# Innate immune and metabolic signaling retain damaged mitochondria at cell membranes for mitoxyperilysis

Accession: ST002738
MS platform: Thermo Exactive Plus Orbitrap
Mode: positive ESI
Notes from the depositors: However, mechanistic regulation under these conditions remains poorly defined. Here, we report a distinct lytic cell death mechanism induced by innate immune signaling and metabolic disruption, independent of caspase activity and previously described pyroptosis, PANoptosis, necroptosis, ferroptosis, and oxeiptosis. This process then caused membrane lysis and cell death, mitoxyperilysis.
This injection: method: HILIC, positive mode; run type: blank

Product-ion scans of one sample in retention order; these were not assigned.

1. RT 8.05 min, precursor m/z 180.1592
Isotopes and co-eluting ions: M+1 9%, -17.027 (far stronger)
| m/z | Relative intensity |
| ---: | ---: |
| 168.9973 | 74 |
| 138.0855 | 86 |
| 138.0663 | 94 |
| 137.0825 | 96 |
| 133.0210 | 69 |
| 120.0808 | 71 |
| 112.0869 | 74 |
| 110.9162 | 67 |
| 102.8912 | 60 |
| 98.0601 | 100 |
| 70.9960 | 54 |
| 65.0098 | 66 |

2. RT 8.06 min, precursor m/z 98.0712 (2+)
| m/z | Relative intensity |
| ---: | ---: |
| 98.0713 | 100 |
| 81.0448 | 56 |
| 71.0604 | 3 |
| 70.0652 | 3 |
| 57.0450 | 19 |
| 57.0212 | 3 |
| 56.0498 | 2 |
| 56.0372 | 4 |
| 54.0342 | 15 |

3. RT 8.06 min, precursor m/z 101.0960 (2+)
| m/z | Relative intensity |
| ---: | ---: |
| 60.0447 | 11 |
| 59.0606 | 81 |
| 58.0290 | 3 |
| 57.0702 | 100 |
| 56.0498 | 2 |
| 55.0546 | 28 |
| 53.0026 | 6 |

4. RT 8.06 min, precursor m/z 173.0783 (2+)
| m/z | Relative intensity |
| ---: | ---: |
| 186.7858 | 1 |
| 173.0785 | 100 |
| 166.4693 | 1 |
| 155.0704 | 1 |
| 153.9507 | 1 |
| 145.1331 | 1 |
| 145.1011 | 1 |
| 129.6001 | 1 |
| 122.0956 | 1 |
| 119.8812 | 1 |
| 115.3256 | 1 |
| 83.0854 | 1 |
| 83.0491 | 1 |
| 77.8296 | 1 |
| 59.0494 | 4 |
| 57.0701 | 1 |
| 52.4258 | 1 |
| 51.8173 | 1 |

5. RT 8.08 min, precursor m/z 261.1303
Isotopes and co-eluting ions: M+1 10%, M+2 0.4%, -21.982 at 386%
| m/z | Relative intensity |
| ---: | ---: |
| 261.1306 | 100 |

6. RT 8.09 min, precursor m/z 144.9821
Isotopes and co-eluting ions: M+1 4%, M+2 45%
| m/z | Relative intensity |
| ---: | ---: |
| 144.9822 | 3 |
| 121.9662 | 100 |
| 103.9555 | 4 |
| 89.0597 | 4 |
| 62.9292 | 13 |
| 57.0702 | 4 |

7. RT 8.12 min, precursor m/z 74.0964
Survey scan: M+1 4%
| m/z | Relative intensity |
| ---: | ---: |
| 74.0964 | 100 |
| 56.0498 | 1 |

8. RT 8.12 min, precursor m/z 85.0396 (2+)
| m/z | Relative intensity |
| ---: | ---: |
| 85.0396 | 100 |
| 68.0495 | 1 |
| 58.0654 | 1 |

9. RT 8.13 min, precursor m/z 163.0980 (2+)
| m/z | Relative intensity |
| ---: | ---: |
| 163.0980 | 21 |
| 161.0030 | 5 |
| 128.4156 | 5 |
| 122.0713 | 10 |
| 115.0819 | 5 |
| 109.2351 | 4 |
| 107.0703 | 12 |
| 101.0962 | 18 |
| 96.6643 | 4 |
| 89.0598 | 100 |
| 83.0857 | 6 |
| 81.0447 | 19 |
| 59.0495 | 5 |
| 57.8881 | 5 |
| 57.0702 | 91 |
| 56.5827 | 5 |
| 55.0546 | 31 |
| 54.0342 | 20 |

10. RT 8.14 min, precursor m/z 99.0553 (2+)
| m/z | Relative intensity |
| ---: | ---: |
| 99.0553 | 100 |
| 89.7426 | 2 |
| 86.2935 | 3 |
| 84.4660 | 2 |
| 82.0651 | 11 |
| 82.0481 | 11 |
| 81.0699 | 3 |
| 72.0444 | 18 |
| 71.0604 | 4 |
| 71.0492 | 6 |
| 58.0655 | 3 |
| 58.0290 | 23 |
| 57.0451 | 27 |
| 56.0498 | 15 |
| 55.3631 | 2 |
| 55.0545 | 2 |
| 53.0389 | 4 |
| 52.1612 | 2 |

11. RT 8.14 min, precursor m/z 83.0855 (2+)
| m/z | Relative intensity |
| ---: | ---: |
| 83.0856 | 9 |
| 56.0498 | 35 |
| 55.0546 | 100 |
| 53.0390 | 4 |
| 53.0026 | 3 |

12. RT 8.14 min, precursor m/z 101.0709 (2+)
| m/z | Relative intensity |
| ---: | ---: |
| 101.0709 | 7 |
| 60.0447 | 9 |
| 59.0607 | 59 |
| 57.0702 | 100 |
| 55.0546 | 26 |
| 53.0026 | 7 |

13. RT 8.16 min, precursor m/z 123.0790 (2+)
| m/z | Relative intensity |
| ---: | ---: |
| 123.0793 | 7 |
| 82.0526 | 100 |

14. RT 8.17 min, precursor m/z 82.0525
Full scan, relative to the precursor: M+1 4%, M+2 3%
| m/z | Relative intensity |
| ---: | ---: |
| 82.0526 | 100 |
| 60.9278 | 14 |
| 56.9039 | 16 |
| 55.0375 | 92 |
| 54.0839 | 14 |
| 54.0341 | 37 |

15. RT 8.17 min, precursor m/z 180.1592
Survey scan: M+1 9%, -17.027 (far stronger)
| m/z | Relative intensity |
| ---: | ---: |
| 171.0002 | 44 |
| 163.0975 | 64 |
| 147.8933 | 44 |
| 138.0856 | 100 |
| 122.9265 | 44 |
| 120.0808 | 51 |
| 81.9879 | 43 |

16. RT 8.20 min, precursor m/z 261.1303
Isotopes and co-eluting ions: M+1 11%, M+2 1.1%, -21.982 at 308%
| m/z | Relative intensity |
| ---: | ---: |
| 261.1305 | 100 |

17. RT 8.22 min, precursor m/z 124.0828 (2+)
| m/z | Relative intensity |
| ---: | ---: |
| 83.0604 | 100 |
| 83.0560 | 44 |
| 83.0240 | 24 |
| 82.0526 | 25 |

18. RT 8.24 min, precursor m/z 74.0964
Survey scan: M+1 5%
| m/z | Relative intensity |
| ---: | ---: |
| 74.0964 | 100 |
| 56.0498 | 2 |

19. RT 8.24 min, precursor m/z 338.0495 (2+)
| m/z | Relative intensity |
| ---: | ---: |
| 294.5638 | 93 |
| 275.4471 | 69 |
| 195.3542 | 69 |
| 146.9342 | 67 |
| 113.0868 | 67 |
| 105.7522 | 61 |
| 96.9952 | 76 |
| 95.0855 | 97 |
| 86.7438 | 58 |
| 83.0491 | 100 |
| 79.5985 | 60 |
| 72.0876 | 65 |
| 70.2258 | 55 |
| 69.0701 | 61 |
| 67.8946 | 52 |
| 54.2638 | 55 |
| 53.2699 | 61 |

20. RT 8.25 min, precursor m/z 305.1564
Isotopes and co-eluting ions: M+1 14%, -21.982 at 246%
| m/z | Relative intensity |
| ---: | ---: |
| 305.1566 | 100 |

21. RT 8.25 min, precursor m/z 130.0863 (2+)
| m/z | Relative intensity |
| ---: | ---: |
| 130.0863 | 47 |
| 112.0757 | 60 |
| 100.0757 | 10 |
| 89.0597 | 100 |
| 88.1121 | 10 |
| 88.0756 | 5 |
| 86.0059 | 11 |
| 84.0808 | 12 |
| 74.0965 | 13 |
| 73.0284 | 2 |
| 58.0655 | 8 |
| 57.0702 | 11 |

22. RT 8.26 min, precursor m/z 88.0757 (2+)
| m/z | Relative intensity |
| ---: | ---: |
| 88.0757 | 100 |
| 72.9980 | 2 |
| 70.0652 | 25 |
| 68.0495 | 1 |
| 60.0446 | 1 |
| 56.0498 | 1 |

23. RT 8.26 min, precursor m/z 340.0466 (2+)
| m/z | Relative intensity |
| ---: | ---: |
| 338.0727 | 91 |
| 299.2940 | 100 |
| 274.9772 | 82 |
| 251.3462 | 72 |
| 160.2970 | 70 |
| 117.0988 | 73 |
| 116.8181 | 70 |
| 75.4688 | 76 |
| 74.7335 | 66 |
| 72.2596 | 69 |
| 71.0372 | 76 |
| 62.5704 | 63 |
| 60.2347 | 66 |
| 55.2763 | 66 |
| 53.7052 | 63 |
| 53.6725 | 58 |
| 53.4175 | 62 |
| 51.7096 | 65 |

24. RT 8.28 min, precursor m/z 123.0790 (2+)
| m/z | Relative intensity |
| ---: | ---: |
| 123.0804 | 28 |
| 82.0526 | 100 |
| 81.0698 | 6 |

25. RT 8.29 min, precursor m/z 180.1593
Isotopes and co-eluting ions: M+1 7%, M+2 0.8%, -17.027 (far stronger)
| m/z | Relative intensity |
| ---: | ---: |
| 164.8770 | 92 |
| 138.0860 | 100 |
| 108.1197 | 88 |
| 78.0177 | 80 |
| 71.0207 | 80 |
| 63.0162 | 76 |
| 55.9814 | 74 |

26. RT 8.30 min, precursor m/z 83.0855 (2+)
| m/z | Relative intensity |
| ---: | ---: |
| 83.0855 | 9 |
| 56.0498 | 40 |
| 56.0134 | 2 |
| 55.0546 | 100 |
| 53.0390 | 4 |
| 53.0026 | 4 |

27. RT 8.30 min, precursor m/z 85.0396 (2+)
| m/z | Relative intensity |
| ---: | ---: |
| 85.0396 | 100 |
| 68.0495 | 1 |
| 67.0543 | 1 |
| 58.0654 | 1 |

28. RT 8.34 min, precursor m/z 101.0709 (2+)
| m/z | Relative intensity |
| ---: | ---: |
| 101.0709 | 7 |
| 60.0446 | 8 |
| 59.0606 | 57 |
| 57.0702 | 100 |
| 55.0546 | 27 |
| 53.0026 | 6 |

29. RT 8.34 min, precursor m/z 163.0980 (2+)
| m/z | Relative intensity |
| ---: | ---: |
| 179.3688 | 7 |
| 163.0978 | 14 |
| 140.5432 | 9 |
| 139.7528 | 8 |
| 133.7533 | 7 |
| 126.6748 | 7 |
| 122.0714 | 17 |
| 107.0703 | 27 |
| 101.0963 | 9 |
| 93.9818 | 7 |
| 89.0597 | 100 |
| 83.0856 | 13 |
| 81.0447 | 16 |
| 79.2418 | 7 |
| 59.0378 | 6 |
| 57.0702 | 96 |
| 55.0545 | 36 |
| 54.0341 | 15 |

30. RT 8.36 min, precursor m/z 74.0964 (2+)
| m/z | Relative intensity |
| ---: | ---: |
| 74.0964 | 100 |
| 57.0338 | 1 |
| 56.0498 | 2 |

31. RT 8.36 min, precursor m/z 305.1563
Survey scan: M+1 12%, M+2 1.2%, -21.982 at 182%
| m/z | Relative intensity |
| ---: | ---: |
| 305.1566 | 100 |

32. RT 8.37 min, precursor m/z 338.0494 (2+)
| m/z | Relative intensity |
| ---: | ---: |
| 256.2633 | 64 |
| 253.5968 | 62 |
| 201.1364 | 51 |
| 189.9058 | 55 |
| 167.3577 | 50 |
| 156.9267 | 50 |
| 135.9241 | 50 |
| 118.5155 | 44 |
| 115.8991 | 41 |
| 96.9952 | 54 |
| 80.3803 | 43 |
| 71.7300 | 46 |
| 71.0371 | 100 |
| 70.5497 | 39 |
| 59.0494 | 41 |
| 58.8108 | 44 |
| 57.0502 | 39 |

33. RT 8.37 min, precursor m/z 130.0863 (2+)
| m/z | Relative intensity |
| ---: | ---: |
| 130.0863 | 40 |
| 112.0757 | 59 |
| 100.0757 | 9 |
| 89.0597 | 100 |
| 88.1121 | 10 |
| 88.0757 | 6 |
| 86.0059 | 7 |
| 84.0808 | 10 |
| 74.0965 | 11 |
| 73.0284 | 4 |
| 58.0654 | 6 |
| 57.0702 | 10 |

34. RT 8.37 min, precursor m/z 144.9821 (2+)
| m/z | Relative intensity |
| ---: | ---: |
| 144.9822 | 2 |
| 121.9662 | 100 |
| 103.9556 | 4 |
| 89.0597 | 9 |
| 86.0600 | 3 |
| 62.9292 | 14 |
| 57.0702 | 8 |

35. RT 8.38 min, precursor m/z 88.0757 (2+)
| m/z | Relative intensity |
| ---: | ---: |
| 91.6213 | 1 |
| 88.0757 | 100 |
| 72.9981 | 2 |
| 70.0652 | 23 |
| 60.0446 | 1 |
| 56.0497 | 1 |

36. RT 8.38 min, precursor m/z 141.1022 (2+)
| m/z | Relative intensity |
| ---: | ---: |
| 141.1023 | 100 |
| 123.0805 | 1 |
| 123.0666 | 1 |
| 113.1075 | 1 |
| 113.0596 | 1 |
| 99.0665 | 2 |
| 99.0552 | 1 |
| 99.0439 | 1 |
| 97.0648 | 1 |
| 95.0856 | 4 |
| 85.0396 | 1 |
| 83.0491 | 15 |
| 82.9448 | 2 |
| 81.0698 | 1 |
| 80.9477 | 2 |
| 72.0808 | 1 |
| 59.0607 | 26 |
| 55.0545 | 1 |

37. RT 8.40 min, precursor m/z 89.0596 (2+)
| m/z | Relative intensity |
| ---: | ---: |
| 103.6227 | 2 |
| 98.3296 | 3 |
| 97.2521 | 2 |
| 96.8294 | 2 |
| 95.5301 | 2 |
| 89.0597 | 100 |
| 72.0443 | 13 |
| 71.0686 | 2 |
| 70.7051 | 2 |
| 70.6300 | 2 |
| 64.2073 | 2 |
| 61.0309 | 2 |
| 58.0290 | 21 |
| 56.5196 | 2 |

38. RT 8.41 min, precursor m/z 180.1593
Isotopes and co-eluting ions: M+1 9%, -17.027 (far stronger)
| m/z | Relative intensity |
| ---: | ---: |
| 170.9703 | 45 |
| 163.0977 | 58 |
| 162.0909 | 60 |
| 139.0980 | 71 |
| 138.0857 | 100 |
| 138.0663 | 49 |
| 137.0822 | 76 |
| 69.9332 | 42 |
| 55.0543 | 37 |

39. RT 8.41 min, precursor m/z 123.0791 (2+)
| m/z | Relative intensity |
| ---: | ---: |
| 123.0804 | 23 |
| 95.0856 | 2 |
| 82.0525 | 100 |
| 81.0699 | 5 |

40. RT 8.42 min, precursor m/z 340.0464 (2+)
| m/z | Relative intensity |
| ---: | ---: |
| 207.0088 | 83 |
| 161.7707 | 86 |
| 138.8977 | 93 |
| 135.3122 | 80 |
| 125.6817 | 78 |
| 112.5111 | 78 |
| 105.8017 | 100 |
| 73.0718 | 91 |
| 73.0341 | 80 |
| 69.4273 | 83 |
| 66.0614 | 79 |
| 62.7161 | 80 |

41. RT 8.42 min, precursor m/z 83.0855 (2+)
| m/z | Relative intensity |
| ---: | ---: |
| 83.0855 | 6 |
| 56.0498 | 11 |
| 55.0546 | 100 |
| 53.0389 | 3 |
| 53.0026 | 3 |

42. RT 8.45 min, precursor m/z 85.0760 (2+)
| m/z | Relative intensity |
| ---: | ---: |
| 97.4717 | 2 |
| 85.0760 | 100 |
| 83.0845 | 2 |
| 79.9110 | 2 |
| 75.9433 | 2 |
| 68.0496 | 15 |
| 67.0544 | 5 |
| 65.0388 | 2 |
| 64.5166 | 2 |
| 61.4960 | 3 |
| 58.0654 | 7 |
| 57.0701 | 3 |
| 56.3912 | 2 |
| 56.2328 | 2 |
| 51.4523 | 2 |

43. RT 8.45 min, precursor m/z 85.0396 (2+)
| m/z | Relative intensity |
| ---: | ---: |
| 85.0396 | 100 |
| 68.0496 | 2 |
| 67.0543 | 1 |
| 58.0654 | 1 |
| 57.0701 | 1 |

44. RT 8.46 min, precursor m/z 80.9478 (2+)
| m/z | Relative intensity |
| ---: | ---: |
| 80.9479 | 5 |
| 79.0543 | 3 |
| 54.0342 | 100 |

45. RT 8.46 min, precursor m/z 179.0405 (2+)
| m/z | Relative intensity |
| ---: | ---: |
| 164.0400 | 6 |
| 161.0962 | 18 |
| 151.1120 | 15 |
| 137.0962 | 20 |
| 137.0823 | 100 |
| 136.0211 | 5 |
| 133.1014 | 17 |
| 121.0646 | 6 |
| 119.0856 | 5 |
| 110.0711 | 5 |
| 109.1011 | 7 |
| 97.0396 | 24 |
| 95.0855 | 7 |
| 95.0604 | 31 |
| 93.0699 | 5 |
| 81.0699 | 8 |
| 59.0493 | 5 |
| 56.0134 | 35 |

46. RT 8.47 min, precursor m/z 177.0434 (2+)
| m/z | Relative intensity |
| ---: | ---: |
| 172.7593 | 43 |
| 161.6736 | 45 |
| 159.1168 | 90 |
| 159.0803 | 73 |
| 149.0236 | 73 |
| 136.0871 | 71 |
| 135.1169 | 54 |
| 134.0713 | 44 |
| 131.0858 | 89 |
| 121.1013 | 83 |
| 119.1088 | 38 |
| 107.0855 | 100 |
| 96.1658 | 35 |
| 95.0603 | 65 |
| 93.0698 | 44 |
| 75.0135 | 42 |
| 71.8242 | 35 |
| 57.4847 | 36 |

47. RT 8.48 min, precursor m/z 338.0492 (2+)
| m/z | Relative intensity |
| ---: | ---: |
| 351.0271 | 94 |
| 341.4198 | 100 |
| 330.2607 | 92 |
| 310.8670 | 89 |
| 298.1573 | 91 |
| 246.3588 | 85 |
| 226.2309 | 83 |
| 224.8336 | 77 |
| 211.9834 | 93 |
| 192.1832 | 80 |
| 187.0729 | 78 |
| 183.1046 | 76 |
| 183.0847 | 93 |
| 137.0535 | 77 |
| 87.4079 | 79 |
| 83.0490 | 96 |
| 81.7722 | 80 |
| 70.2335 | 82 |

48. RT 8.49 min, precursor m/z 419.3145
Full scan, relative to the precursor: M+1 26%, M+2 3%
| m/z | Relative intensity |
| ---: | ---: |
| 149.0234 | 95 |
| 85.1012 | 54 |
| 71.0856 | 100 |
| 57.0702 | 49 |

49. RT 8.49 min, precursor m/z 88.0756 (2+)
| m/z | Relative intensity |
| ---: | ---: |
| 88.0757 | 100 |
| 72.9981 | 3 |
| 70.0652 | 25 |
| 60.0446 | 1 |

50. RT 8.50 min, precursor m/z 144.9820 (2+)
| m/z | Relative intensity |
| ---: | ---: |
| 144.9821 | 3 |
| 121.9662 | 100 |
| 103.9555 | 4 |
| 89.0597 | 8 |
| 86.0600 | 4 |
| 62.9292 | 15 |
| 57.0702 | 7 |

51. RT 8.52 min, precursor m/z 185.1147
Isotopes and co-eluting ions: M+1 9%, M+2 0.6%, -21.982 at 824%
| m/z | Relative intensity |
| ---: | ---: |
| 185.1149 | 100 |
| 167.1542 | 1 |
| 140.1072 | 1 |
| 129.0184 | 1 |
| 126.1284 | 1 |
| 126.1108 | 1 |
| 121.1011 | 1 |
| 112.0756 | 1 |
| 100.1124 | 1 |
| 93.9090 | 1 |
| 93.0696 | 1 |
| 81.9138 | 1 |
| 81.0699 | 1 |
| 80.0793 | 1 |
| 79.0870 | 1 |
| 64.0918 | 1 |
| 59.0607 | 1 |

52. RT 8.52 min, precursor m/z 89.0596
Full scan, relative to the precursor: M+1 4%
| m/z | Relative intensity |
| ---: | ---: |
| 89.0597 | 100 |
| 72.0443 | 14 |
| 61.0335 | 3 |
| 58.0290 | 22 |

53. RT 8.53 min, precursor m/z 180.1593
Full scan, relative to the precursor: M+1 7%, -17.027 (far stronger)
| m/z | Relative intensity |
| ---: | ---: |
| 93.9514 | 86 |
| 89.0595 | 100 |

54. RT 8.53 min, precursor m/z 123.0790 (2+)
| m/z | Relative intensity |
| ---: | ---: |
| 123.0804 | 29 |
| 95.0855 | 3 |
| 82.0526 | 100 |
| 81.0699 | 5 |
| 67.0543 | 3 |

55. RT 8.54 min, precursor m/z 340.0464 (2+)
| m/z | Relative intensity |
| ---: | ---: |
| 364.3585 | 100 |
| 333.7774 | 98 |
| 300.4519 | 93 |
| 299.2173 | 78 |
| 242.4274 | 92 |
| 236.7288 | 92 |
| 234.8859 | 78 |
| 232.4705 | 88 |
| 181.9579 | 83 |
| 179.1255 | 76 |
| 164.0539 | 88 |
| 147.9116 | 90 |
| 147.5077 | 83 |
| 146.3562 | 81 |
| 140.1666 | 77 |
| 83.0854 | 79 |
| 73.0339 | 77 |
| 71.0371 | 83 |

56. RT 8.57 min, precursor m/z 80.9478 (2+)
| m/z | Relative intensity |
| ---: | ---: |
| 80.9479 | 6 |
| 79.0542 | 4 |
| 54.0342 | 100 |

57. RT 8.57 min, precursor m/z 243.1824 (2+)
| m/z | Relative intensity |
| ---: | ---: |
| 424.3055 | 5 |
| 303.1994 | 4 |
| 302.1958 | 47 |
| 226.1071 | 3 |
| 225.1637 | 7 |
| 187.1116 | 2 |
| 184.1696 | 2 |
| 169.1011 | 3 |
| 128.1070 | 4 |
| 124.1202 | 2 |
| 123.1168 | 31 |
| 103.0947 | 3 |
| 102.0913 | 100 |
| 95.0855 | 2 |
| 84.0807 | 3 |
| 81.0698 | 9 |
| 62.0603 | 19 |
| 57.0702 | 3 |

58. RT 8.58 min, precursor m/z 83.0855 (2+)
| m/z | Relative intensity |
| ---: | ---: |
| 83.0855 | 8 |
| 56.0498 | 22 |
| 55.0546 | 100 |
| 53.0389 | 4 |
| 53.0026 | 3 |

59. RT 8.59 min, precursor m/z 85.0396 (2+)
| m/z | Relative intensity |
| ---: | ---: |
| 96.2450 | 1 |
| 85.0396 | 100 |
| 77.7789 | 1 |
| 68.0495 | 3 |
| 67.7283 | 1 |
| 67.0544 | 2 |
| 62.9214 | 1 |
| 59.5528 | 1 |
| 58.0654 | 4 |
| 57.0404 | 1 |
| 57.0338 | 1 |
| 51.7601 | 1 |
| 51.5911 | 1 |
| 50.7272 | 1 |
| 50.0211 | 1 |

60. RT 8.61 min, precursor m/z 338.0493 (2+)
| m/z | Relative intensity |
| ---: | ---: |
| 351.3230 | 52 |
| 331.2656 | 48 |
| 282.5671 | 57 |
| 243.9293 | 41 |
| 240.8530 | 43 |
| 239.6057 | 46 |
| 233.6460 | 43 |
| 185.0628 | 47 |
| 183.0845 | 93 |
| 182.0811 | 62 |
| 163.0302 | 48 |
| 162.3394 | 43 |
| 157.0770 | 52 |
| 155.9341 | 49 |
| 143.3322 | 48 |
| 108.4280 | 43 |
| 96.9951 | 48 |
| 71.0371 | 100 |
